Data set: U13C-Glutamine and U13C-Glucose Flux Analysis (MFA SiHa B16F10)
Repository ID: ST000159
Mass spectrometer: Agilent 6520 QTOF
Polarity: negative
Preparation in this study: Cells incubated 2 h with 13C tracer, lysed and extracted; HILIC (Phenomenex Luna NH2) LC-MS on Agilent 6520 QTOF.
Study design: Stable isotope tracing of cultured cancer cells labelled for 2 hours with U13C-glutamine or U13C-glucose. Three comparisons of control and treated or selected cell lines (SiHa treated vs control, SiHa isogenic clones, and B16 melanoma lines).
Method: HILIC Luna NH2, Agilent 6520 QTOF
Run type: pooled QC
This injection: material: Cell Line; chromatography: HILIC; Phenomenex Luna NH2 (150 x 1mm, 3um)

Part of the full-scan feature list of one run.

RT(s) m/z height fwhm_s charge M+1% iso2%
1615 372.868 1.1e4 153 - - -
1627 235.184 8.5e3 20 - - -
1628 248.975 9.3e3 26 - - -
1629 290.062 8.8e3 21 - - -
1630 59.017 4.4e4 19 - - -
1631 349.027 6.5e3 20 - - -
1632 271.103 7.2e4 18 1 18 -
1632 211.082 4.9e4 19 1 18 7
1632 289.060 4.1e4 20 - - -
1632 93.038 2.6e4 19 1 8 -
1632 349.076 5.4e3 21 - - -
1632 291.062 4.3e3 13 - - -
1638 265.151 4.2e4 20 1 14 -
1640 176.048 5.1e3 61 - - -
1641 174.061 4.2e3 57 - - -
1642 312.988 5.6e3 251 1 23 -
1643 285.101 3.3e4 20 - - -
1643 345.119 7.7e3 20 1 30 -
1644 255.235 6.1e3 21 - - -
1646 286.102 7.2e3 22 - - -
1648 414.878 9.6e3 7 - - -
1654 283.267 1.4e4 22 1 25 -
1656 253.022 5.0e3 403 1 18 -
1658 194.909 5.8e3 12 - - -
1660 544.103 5.3e3 28 - - -
1661 359.119 5.3e3 25 1 37 -
1663 467.160 5.0e3 16 - - -
1664 543.101 1.3e4 27 - - -
1665 467.168 5.1e3 18 - - -
1666 441.134 1.8e4 22 1 36 -
1667 405.158 1.4e5 23 1 32 12
1668 465.171 3.3e4 24 1 35 -
1669 443.132 8.4e3 22 1 31 -
1669 234.923 6.2e3 8 - - -
1679 434.972 4.2e3 266 - - -
1686 436.971 4.4e3 224 - - -
1688 518.850 8.7e3 157 - - -
1689 479.176 7.6e3 28 - - -
1692 439.878 4.4e3 174 - - -
1693 440.873 9.2e3 186 1 35 -
1694 263.006 2.2e4 238 - - -
1706 500.840 4.6e3 155 - - -
1715 332.271 9.4e3 50 - - -
1720 391.290 3.9e4 48 1 30 -
1720 331.269 3.5e4 49 - - -
1721 409.245 8.5e3 52 - - -
1726 599.233 2.0e4 39 1 46 24
1728 635.209 4.5e3 34 1 54 59
1729 356.995 7.0e3 316 - - -
1741 744.555 1.6e4 96 - - -
1747 745.558 8.0e3 95 - - -
1777 389.310 2.5e4 63 1 31 -
1782 329.289 8.0e3 70 - - -
1808 289.061 4.1e3 9 - - -
1828 285.047 4.2e3 228 - - -
1865 847.628 4.3e3 135 - - -
1882 848.608 6.3e3 129 - - -
1883 846.623 6.7e3 144 - - -
1891 728.559 5.3e3 108 - - -
1957 247.044 4.4e3 203 - - -
